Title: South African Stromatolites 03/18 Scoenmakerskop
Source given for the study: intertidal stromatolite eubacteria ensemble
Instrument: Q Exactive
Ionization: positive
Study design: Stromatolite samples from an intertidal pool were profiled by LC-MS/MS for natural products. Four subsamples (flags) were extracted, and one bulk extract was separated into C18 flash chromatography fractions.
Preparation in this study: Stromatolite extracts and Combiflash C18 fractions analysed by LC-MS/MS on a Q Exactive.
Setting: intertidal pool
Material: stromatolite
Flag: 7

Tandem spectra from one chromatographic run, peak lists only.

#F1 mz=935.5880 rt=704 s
mz[935.5869]=100
mz[639.2809]=59
mz[551.2641]=42
mz[553.2811]=19
mz[657.2948]=15
mz[519.2394]=13
mz[597.2690]=12
mz[536.2432]=11
mz[537.2498]=11
mz[465.2259]=10
mz[565.2421]=7
mz[451.2552]=7
mz[475.2154]=7
mz[91.9065]=6

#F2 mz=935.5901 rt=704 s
mz[935.5870]=100
mz[639.2822]=84
mz[551.2662]=55
mz[519.2403]=22
mz[657.2891]=18
mz[553.2785]=17
mz[537.2484]=15
mz[597.2694]=14
mz[475.2143]=12
mz[536.2380]=11
mz[465.2307]=11
mz[451.2514]=9
mz[463.2117]=9
mz[565.2496]=9

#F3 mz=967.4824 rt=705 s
mz[593.2764]=100
mz[533.2544]=100
mz[871.5730]=91
mz[592.2696]=41
mz[459.2186]=8
mz[763.5526]=6
mz[481.2939]=4
mz[612.6923]=4
mz[689.2858]=4
mz[547.1499]=3
mz[540.2063]=3
mz[757.7681]=3

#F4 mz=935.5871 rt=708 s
mz[935.5905]=100
mz[639.2817]=60
mz[551.2681]=55
mz[553.2817]=22
mz[657.2903]=17
mz[537.2498]=16
mz[519.2393]=15
mz[451.2483]=14
mz[536.2408]=12
mz[465.2306]=10
mz[565.2440]=10
mz[597.2709]=10
mz[423.2202]=7
mz[479.2422]=7

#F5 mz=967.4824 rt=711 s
mz[871.5730]=100
mz[593.2767]=94
mz[533.2556]=86
mz[592.2693]=38
mz[459.2182]=7
mz[91.9046]=6
mz[460.2266]=4

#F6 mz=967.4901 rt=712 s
mz[533.2549]=100
mz[593.2752]=100
mz[871.5731]=92
mz[592.2691]=35
mz[459.2167]=8
mz[91.9041]=6
mz[461.2287]=5
mz[792.1714]=5
mz[200.8410]=4
mz[84.0099]=4
mz[299.1496]=4
mz[187.8828]=3
mz[357.2122]=3

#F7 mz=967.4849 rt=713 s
mz[593.2762]=100
mz[871.5735]=90
mz[533.2560]=88
mz[592.2684]=40
mz[871.4161]=7
mz[825.7325]=5
mz[647.6588]=5
mz[459.2195]=5
mz[519.2347]=4
mz[265.7926]=4

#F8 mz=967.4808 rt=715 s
mz[533.2558]=100
mz[871.5732]=96
mz[593.2781]=88
mz[592.2698]=48
mz[459.2215]=12
mz[619.3389]=6
mz[585.0103]=6
mz[647.1608]=5
mz[602.6215]=5
mz[80.0771]=5
mz[145.0262]=5

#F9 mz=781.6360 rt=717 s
mz[781.6366]=100
mz[252.1444]=64
mz[517.3934]=41
mz[499.3824]=26
mz[118.0864]=25
mz[516.3899]=22
mz[253.1479]=20
mz[498.3804]=12
mz[454.3902]=6
mz[455.3929]=5
mz[437.3838]=4
mz[236.1496]=4
mz[763.6262]=3
mz[498.3109]=3

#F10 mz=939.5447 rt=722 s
mz[602.2327]=100
mz[601.2301]=62
mz[629.2251]=39
mz[526.2167]=27
mz[525.2141]=21
mz[556.1908]=19
mz[513.1770]=12
mz[514.1789]=11
mz[574.2430]=11
mz[555.1882]=11
mz[543.2241]=10
mz[661.2480]=8
mz[880.5295]=7
mz[469.1880]=6

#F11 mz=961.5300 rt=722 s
mz[579.2230]=100
mz[623.2121]=98
mz[651.2069]=68
mz[682.2260]=46
mz[547.1958]=39
mz[525.2143]=18
mz[519.1661]=4
mz[549.2126]=3
mz[595.2120]=3
mz[534.1894]=3

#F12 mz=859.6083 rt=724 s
mz[581.3128]=100
mz[859.6074]=87
mz[580.3066]=22
mz[553.3169]=10
mz[507.2715]=8
mz[91.9059]=6
mz[493.2573]=5
mz[563.3012]=4
mz[673.7519]=4
mz[537.2855]=3
mz[437.2709]=3

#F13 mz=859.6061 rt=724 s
mz[581.3129]=100
mz[859.6064]=89
mz[580.3037]=28
mz[537.2869]=10
mz[553.3154]=7
mz[493.2596]=5
mz[563.2967]=3
mz[507.2692]=3

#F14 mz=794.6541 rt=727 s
mz[794.6574]=100
mz[252.1443]=75
mz[530.4054]=41
mz[118.0862]=25
mz[512.3948]=24
mz[516.3903]=17
mz[498.3776]=12
mz[91.9027]=6
mz[216.1241]=5
mz[454.3880]=4
mz[252.1705]=4
mz[236.1503]=4
mz[91.9080]=4
mz[100.0759]=3

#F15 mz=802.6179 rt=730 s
mz[681.5435]=100
mz[140.0683]=67
mz[802.6193]=64
mz[417.2977]=31
mz[715.5544]=25
mz[740.6156]=13
mz[685.5356]=7
mz[377.3044]=7
mz[699.5497]=4

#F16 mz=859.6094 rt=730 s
mz[581.3128]=100
mz[859.6075]=77
mz[580.3055]=33
mz[537.2836]=7
mz[507.2760]=6
mz[493.2605]=6
mz[553.3206]=6
mz[563.2997]=3

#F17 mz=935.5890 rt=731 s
mz[935.5870]=100
mz[639.2816]=58
mz[551.2662]=46
mz[657.2952]=27
mz[536.2395]=22
mz[553.2834]=19
mz[519.2372]=16
mz[537.2477]=14
mz[451.2477]=12
mz[625.2620]=11
mz[565.2462]=10
mz[463.2150]=9
mz[509.2555]=8
mz[830.5654]=8

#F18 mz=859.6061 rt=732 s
mz[581.3131]=100
mz[859.6062]=91
mz[580.3045]=32
mz[537.2838]=9
mz[507.2745]=7
mz[91.9048]=5
mz[553.3138]=5
mz[493.2574]=5
mz[551.2667]=4
mz[508.2766]=3

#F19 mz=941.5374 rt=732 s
mz[527.2055]=100
mz[941.5358]=63
mz[581.2389]=45
mz[559.2308]=26
mz[881.5220]=19
mz[663.2451]=11
mz[859.5356]=9
mz[499.2110]=9
mz[603.2261]=8
mz[799.5433]=4
mz[587.2590]=4
mz[530.1969]=4

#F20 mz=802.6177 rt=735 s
mz[681.5430]=100
mz[140.0683]=64
mz[802.6184]=58
mz[417.2978]=26
mz[715.5547]=24
mz[740.6176]=12
mz[377.3058]=7
mz[685.5409]=6
mz[699.5552]=4
mz[399.2851]=3

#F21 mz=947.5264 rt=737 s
mz[537.2230]=100
mz[609.2078]=44
mz[521.2291]=41
mz[565.2178]=28
mz[947.5261]=20
mz[887.5029]=14
mz[581.2124]=14
mz[547.2109]=13
mz[593.2125]=11
mz[625.2351]=7
mz[886.9334]=7
mz[687.3396]=6
mz[835.5172]=6
mz[227.2801]=6

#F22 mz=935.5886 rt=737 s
mz[935.5890]=100
mz[639.2817]=69
mz[551.2663]=58
mz[553.2805]=21
mz[519.2388]=18
mz[536.2424]=15
mz[451.2555]=15
mz[657.2927]=14
mz[537.2526]=14
mz[597.2697]=10
mz[465.2283]=9
mz[437.2335]=9
mz[475.2092]=8
mz[423.2182]=7

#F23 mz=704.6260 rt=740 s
mz[704.6251]=100
mz[617.5508]=67
mz[630.5806]=34
mz[617.4796]=4
mz[563.5056]=4

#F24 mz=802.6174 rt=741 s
mz[681.5435]=100
mz[140.0683]=70
mz[802.6187]=67
mz[417.2982]=26
mz[715.5514]=26
mz[740.6183]=13
mz[685.5386]=8
mz[377.3055]=5
mz[699.5505]=4
mz[399.2886]=3

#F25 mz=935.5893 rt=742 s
mz[935.5895]=100
mz[639.2816]=75
mz[551.2657]=60
mz[519.2393]=19
mz[553.2811]=18
mz[451.2546]=16
mz[536.2421]=15
mz[537.2519]=13
mz[657.2925]=13
mz[465.2280]=10
mz[597.2710]=10
mz[423.2188]=7
mz[437.2339]=7
mz[463.2125]=7

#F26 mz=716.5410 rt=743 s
mz[629.4753]=100
mz[716.5444]=50
mz[129.1020]=23
mz[642.5049]=19
mz[698.6450]=11
mz[113.0596]=8
mz[375.2492]=7
mz[184.0730]=6
mz[389.2705]=5
mz[436.4244]=4
mz[260.1513]=4
mz[558.0569]=4
mz[81.0698]=4
mz[165.0218]=4

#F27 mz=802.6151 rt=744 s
mz[681.5436]=100
mz[140.0683]=70
mz[802.6182]=67
mz[417.2977]=26
mz[715.5514]=22
mz[740.6139]=12
mz[685.5443]=8
mz[377.3063]=6
mz[91.9054]=4
mz[399.2875]=3
mz[699.5492]=3

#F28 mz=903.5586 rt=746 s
mz[625.2638]=100
mz[538.2579]=69
mz[903.5561]=67
mz[537.2492]=67
mz[503.2437]=50
mz[565.2426]=48
mz[885.5496]=30
mz[607.2547]=29
mz[521.2537]=26
mz[547.2356]=18
mz[581.2777]=16
mz[493.2597]=15
mz[465.2283]=13
mz[477.2660]=9

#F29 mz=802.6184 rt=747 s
mz[681.5430]=100
mz[140.0683]=67
mz[802.6243]=61
mz[417.2969]=27
mz[715.5537]=26
mz[740.6139]=10
mz[377.3049]=6
mz[685.5392]=5
mz[91.9015]=4
mz[91.9072]=4
mz[653.5507]=4
mz[647.5174]=4
mz[234.2665]=3

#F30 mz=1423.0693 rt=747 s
mz[910.5536]=100
mz[537.2270]=100
mz[538.2294]=63
mz[909.5499]=57
mz[631.2537]=50
mz[632.2565]=31
mz[555.2372]=29
mz[581.2165]=27
mz[582.2220]=19
mz[587.2635]=17
mz[613.2409]=15
mz[556.2412]=14
mz[588.2686]=9
mz[511.2471]=9
